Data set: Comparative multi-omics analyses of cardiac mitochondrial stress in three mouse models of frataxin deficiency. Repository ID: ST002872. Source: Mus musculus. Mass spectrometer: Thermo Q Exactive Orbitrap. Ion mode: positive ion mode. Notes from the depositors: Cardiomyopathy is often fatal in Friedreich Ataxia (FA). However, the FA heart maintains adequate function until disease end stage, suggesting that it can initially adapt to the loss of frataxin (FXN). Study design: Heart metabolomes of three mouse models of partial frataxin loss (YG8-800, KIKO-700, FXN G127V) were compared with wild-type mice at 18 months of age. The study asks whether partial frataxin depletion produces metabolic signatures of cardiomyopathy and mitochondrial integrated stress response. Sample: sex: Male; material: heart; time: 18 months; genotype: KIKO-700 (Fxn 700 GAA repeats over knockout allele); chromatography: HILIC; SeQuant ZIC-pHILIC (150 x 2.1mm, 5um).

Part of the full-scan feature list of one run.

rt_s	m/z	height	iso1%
702	293.085	2.6e5	-
702	254.070	1.0e5	-
702	663.143	5.5e4	-
703	74.024	2.2e5	-
703	175.072	1.6e5	-
703	271.104	1.3e5	-
703	219.098	7.1e4	-
703	316.080	5.3e4	-
703	154.027	3.5e4	-
705	157.061	3.9e5	-
705	206.654	2.0e5	-
705	254.045	8.8e4	-
705	148.004	5.1e4	-
705	291.069	5.0e4	-
705	330.553	5.0e4	-
705	373.209	4.1e4	-
705	560.162	3.8e4	-
705	424.078	3.7e4	-
705	557.117	3.7e4	-
705	172.133	2.9e4	-
705	479.077	2.9e4	-
706	305.030	4.1e5	11
706	276.119	4.0e5	13
706	289.052	2.0e5	15
706	156.027	1.8e5	-
706	327.012	1.3e5	-
706	438.068	1.2e5	-
706	311.034	1.0e5	-
706	267.083	8.6e4	-
706	422.090	8.1e4	-
706	277.047	6.4e4	-
706	291.041	6.1e4	-
706	273.120	5.9e4	-
706	135.042	5.2e4	-
706	289.064	5.2e4	-
706	255.059	3.9e4	-
706	328.126	3.9e4	-
706	322.071	3.7e4	-
707	470.145	4.1e5	17
707	151.087	1.9e5	-
707	638.215	1.0e5	27
707	256.093	8.9e4	-
707	134.049	6.8e4	-
707	280.103	5.4e4	-
707	247.129	5.3e4	-
707	328.076	4.6e4	-
707	233.077	4.2e4	-
707	190.071	4.0e4	-
707	259.060	3.3e4	-
707	87.055	2.9e4	-
707	610.185	2.8e4	-
708	234.077	4.2e5	8
708	527.159	3.4e5	21
708	232.141	1.9e5	-
708	298.102	5.2e4	-
708	218.125	4.1e4	-
708	216.036	3.8e4	-
708	446.060	3.3e4	-
708	163.116	3.0e4	-
708	460.050	2.8e4	-
710	250.051	1.4e5	-
710	333.029	1.0e5	-
710	271.046	9.3e4	-
710	204.135	9.0e4	-
710	212.053	6.4e4	-
710	492.127	6.3e4	-
710	199.044	6.1e4	-
710	275.135	5.1e4	-
710	270.149	4.4e4	-
710	261.121	4.0e4	-
710	169.986	3.9e4	-
710	166.053	3.7e4	-
710	543.133	3.0e4	-
710	273.040	2.9e4	-
711	332.096	3.4e5	14
711	318.203	1.5e5	-
711	99.055	1.0e5	-
711	169.058	8.4e4	-
711	290.085	3.4e4	-
711	106.086	3.3e4	-
711	269.026	2.7e4	-
712	189.160	1.8e5	-
712	190.119	8.4e4	-
712	262.140	5.5e4	-
712	114.062	5.3e4	-
712	122.078	3.6e4	-
712	132.072	3.1e4	-
712	74.071	3.0e4	-
712	170.082	2.7e4	-
714	522.204	2.1e5	19
714	144.102	1.6e5	-
714	333.169	8.3e4	-
714	344.006	6.4e4	-
714	284.086	4.8e4	-
714	324.046	4.0e4	-
714	122.077	3.9e4	-
714	222.006	3.4e4	-
715	216.985	2.8e5	-
715	295.150	7.0e4	-
715	290.146	6.7e4	-
715	562.096	6.3e4	-
716	194.103	2.2e5	-
716	205.082	1.6e5	-
716	326.102	1.4e5	-
716	119.090	1.3e5	-
716	276.156	8.8e4	-
716	542.068	8.5e4	-
716	323.145	7.5e4	-
716	89.071	5.9e4	-
716	443.060	3.3e4	-
716	75.055	2.9e4	-
717	274.092	9.8e4	-
717	164.056	3.6e4	-
717	150.078	3.4e4	-
717	133.076	2.9e4	-
717	153.139	2.8e4	-
719	252.073	2.6e5	-
719	306.059	2.2e5	-
719	388.999	1.9e5	-
719	176.092	1.9e5	-
719	302.064	1.0e5	-
719	382.982	8.1e4	-
719	232.037	5.2e4	-
719	298.036	5.2e4	-
719	312.016	4.8e4	-
719	282.035	4.6e4	-
719	164.092	3.7e4	-
720	262.104	4.1e5	10
720	219.134	2.5e5	-
720	470.048	1.6e5	-
720	561.014	1.3e5	-
720	284.054	8.0e4	-
720	380.124	7.3e4	-
720	320.074	5.7e4	-
720	367.005	5.6e4	-
720	380.112	5.1e4	-
720	421.078	4.9e4	-
720	477.042	4.8e4	-
720	133.105	4.2e4	-
720	368.020	4.0e4	-
720	142.032	3.5e4	-
720	329.006	3.0e4	-
720	304.162	2.7e4	-
720	212.085	2.7e4	-
721	260.053	2.1e5	-
721	539.034	1.0e5	-
721	335.135	8.3e4	-
721	425.023	7.7e4	-
721	155.011	5.8e4	-
721	251.186	5.3e4	-
721	327.024	5.2e4	-
721	174.076	4.9e4	-
721	467.128	4.7e4	-
721	680.052	4.2e4	-
721	181.037	4.1e4	-
721	187.108	4.1e4	-
721	319.125	3.9e4	-
721	251.995	3.9e4	-
721	711.042	3.2e4	-
721	248.097	3.0e4	-
722	255.065	3.8e5	7
722	220.082	3.3e5	9
722	218.079	1.9e5	-
722	486.055	1.9e5	-
722	164.009	1.7e5	-
722	517.049	1.3e5	-
722	293.021	8.0e4	-
722	257.000	7.2e4	-
722	231.027	7.1e4	-
722	277.140	6.6e4	-
722	396.162	6.1e4	-
722	276.085	5.6e4	-
722	390.963	5.6e4	-
722	152.038	5.3e4	-
722	396.084	4.3e4	-
722	394.028	4.2e4	-
722	147.092	3.1e4	-
722	291.119	3.0e4	-
724	283.046	3.9e5	-
724	336.022	3.2e5	-
724	508.037	2.0e5	-
724	253.009	1.6e5	-
724	235.093	1.2e5	-
724	455.060	1.0e5	-
724	116.011	9.0e4	-
724	327.045	7.8e4	-
724	554.996	7.7e4	-
724	530.019	6.8e4	-
724	510.000	6.7e4	-
724	727.010	4.3e4	-
724	248.053	4.2e4	-
724	427.079	4.1e4	-
724	210.977	4.0e4	-
724	417.056	3.8e4	-
724	337.080	3.8e4	-
724	658.069	3.7e4	-
724	353.114	3.6e4	-
724	406.091	3.3e4	-
725	205.035	9.6e4	-
725	173.028	5.9e4	-
725	701.099	5.3e4	-
725	176.067	5.1e4	-
725	372.046	4.6e4	-
725	187.072	4.6e4	-
725	353.021	3.9e4	-
725	732.094	2.8e4	-
725	566.042	2.8e4	-
726	184.028	8.9e4	-
726	306.119	8.1e4	-
726	250.999	6.6e4	-
726	267.024	6.4e4	-
726	304.126	4.6e4	-
726	244.082	4.4e4	-
726	591.148	3.7e4	-
726	155.045	3.1e4	-
727	450.128	2.2e5	18
727	245.042	2.1e5	-
727	508.172	1.5e5	18
727	582.062	6.3e4	-
727	191.011	5.4e4	-
727	209.021	5.4e4	-
727	274.104	5.1e4	-
727	590.091	5.1e4	-
727	386.062	4.3e4	-
727	158.045	4.0e4	-
727	296.038	3.8e4	-
727	122.086	3.3e4	-
727	472.111	2.8e4	-
727	292.114	2.8e4	-
729	191.067	1.8e5	-
729	176.056	1.4e5	-
729	497.058	1.2e5	-
729	337.041	5.1e4	-
729	223.075	4.8e4	-
729	358.004	4.1e4	-
729	467.155	3.7e4	-
730	384.057	1.6e5	-
730	406.039	1.5e5	-
730	315.059	1.4e5	-
730	334.090	6.8e4	-
730	160.061	5.2e4	-
730	261.120	5.0e4	-
730	466.063	4.4e4	-
730	519.040	4.0e4	-
730	198.038	3.4e4	-
731	353.063	2.2e5	-
731	212.053	4.0e4	-
733	477.061	6.0e4	-
733	622.035	5.4e4	-
733	375.045	4.5e4	-
733	446.067	3.6e4	-
734	315.080	3.4e5	11
734	216.015	9.3e4	-
734	600.052	8.7e4	-
734	536.080	5.4e4	-
734	516.084	4.4e4	-
734	285.121	4.2e4	-
734	116.107	4.2e4	-
734	559.107	3.5e4	-
735	337.172	4.0e5	16
735	234.025	2.3e5	-
735	423.080	2.1e5	-
735	569.057	1.3e5	-
735	342.070	8.1e4	-
735	260.197	6.7e4	-
735	195.017	5.7e4	-
735	468.126	5.2e4	-
735	445.062	4.6e4	-
736	639.074	2.7e5	17
736	278.087	2.4e5	-
736	322.074	2.2e5	-
736	327.030	1.3e5	-
736	213.041	1.0e5	-
736	217.166	1.0e5	-
736	291.703	8.0e4	-
736	184.091	7.5e4	-
736	423.132	7.2e4	-
736	227.223	6.4e4	-
736	195.088	5.6e4	-
736	355.012	5.5e4	-
736	114.063	4.8e4	-
736	241.155	4.7e4	-
736	347.026	4.6e4	-
736	194.139	4.3e4	-
736	752.074	4.0e4	-
736	161.092	3.8e4	-
736	199.039	3.8e4	-
736	178.123	3.6e4	-
736	304.080	3.5e4	-
736	176.071	3.4e4	-
736	194.033	3.3e4	-
736	146.118	3.3e4	-
736	294.228	3.3e4	-
736	84.058	3.1e4	-
736	151.050	2.8e4	-
738	296.098	3.3e5	11
738	661.056	7.2e4	-
738	684.120	5.7e4	-
738	428.013	5.2e4	-
738	132.073	3.1e4	-
738	191.111	2.9e4	-
738	124.051	2.8e4	-
738	133.076	2.7e4	-
739	732.078	7.4e4	-
739	194.049	5.4e4	-
739	247.140	4.4e4	-
739	183.062	3.8e4	-
739	507.011	3.2e4	-
740	855.068	2.1e5	31
740	615.156	1.7e5	27
740	389.132	1.4e5	-
740	333.169	7.8e4	-
740	510.028	6.2e4	-
740	279.072	5.5e4	-
740	262.051	4.4e4	-
740	303.130	4.4e4	-
740	639.124	3.1e4	-
741	491.033	7.6e4	-
741	270.149	4.5e4	-
741	284.197	3.4e4	-
741	300.119	3.0e4	-
743	684.257	6.5e4	-
743	877.049	5.8e4	-
743	668.080	4.6e4	-
743	591.039	3.3e4	-
744	625.117	2.1e5	20
744	422.037	6.5e4	-
744	232.093	5.4e4	-
744	222.006	3.3e4	-
744	338.077	3.2e4	-
745	177.087	1.6e5	-
745	161.129	1.4e5	-
745	309.166	9.0e4	-
745	472.002	8.7e4	-
745	263.031	7.3e4	-
745	874.099	5.0e4	-
745	405.010	4.5e4	-
745	189.160	3.4e4	-
745	652.053	2.8e4	-
747	335.074	2.7e5	10
747	205.155	1.7e5	-
747	630.072	1.3e5	21
747	155.118	3.5e4	-
748	469.050	8.6e4	-
748	484.277	5.6e4	-
748	795.116	4.2e4	-
748	610.185	3.1e4	-
748	272.088	2.8e4	-
749	323.109	3.8e4	-
750	371.037	3.8e5	10
750	776.085	1.1e5	-
750	697.102	7.7e4	-
750	250.093	6.6e4	-
750	188.056	4.7e4	-
750	706.067	4.7e4	-
750	233.042	4.1e4	-
750	357.056	4.0e4	-
750	243.074	3.4e4	-
750	612.182	3.4e4	-
750	259.191	3.3e4	-
750	490.996	3.0e4	-
752	487.117	3.0e5	23
752	364.101	1.9e5	-
752	195.003	1.2e5	-
752	346.041	1.1e5	-
752	490.075	7.6e4	-
752	260.011	6.3e4	-
752	344.086	5.7e4	-
752	521.069	2.9e4	-
752	310.096	2.8e4	-
753	144.066	2.5e5	-
753	126.055	2.1e5	-
753	168.066	1.5e5	-
753	218.077	6.9e4	-
753	447.033	6.4e4	-
753	227.100	6.2e4	-
753	142.050	3.9e4	-
753	248.088	3.5e4	-
753	526.015	3.2e4	-
753	203.007	3.0e4	-
753	212.085	2.9e4	-
753	350.075	2.8e4	-
754	191.067	3.4e5	-
754	300.085	2.5e5	14
754	253.009	1.7e5	-
754	231.027	1.5e5	-
754	373.912	1.3e5	-
754	248.053	9.9e4	-
754	221.077	7.2e4	-
754	97.028	6.1e4	-
754	226.038	5.4e4	-
754	242.079	4.0e4	-
754	666.931	3.2e4	-
754	401.061	3.1e4	-
754	188.092	2.9e4	-
754	88.039	2.8e4	-
755	180.087	5.3e4	-
755	230.043	3.4e4	-
755	271.106	3.3e4	-
755	116.034	2.7e4	-
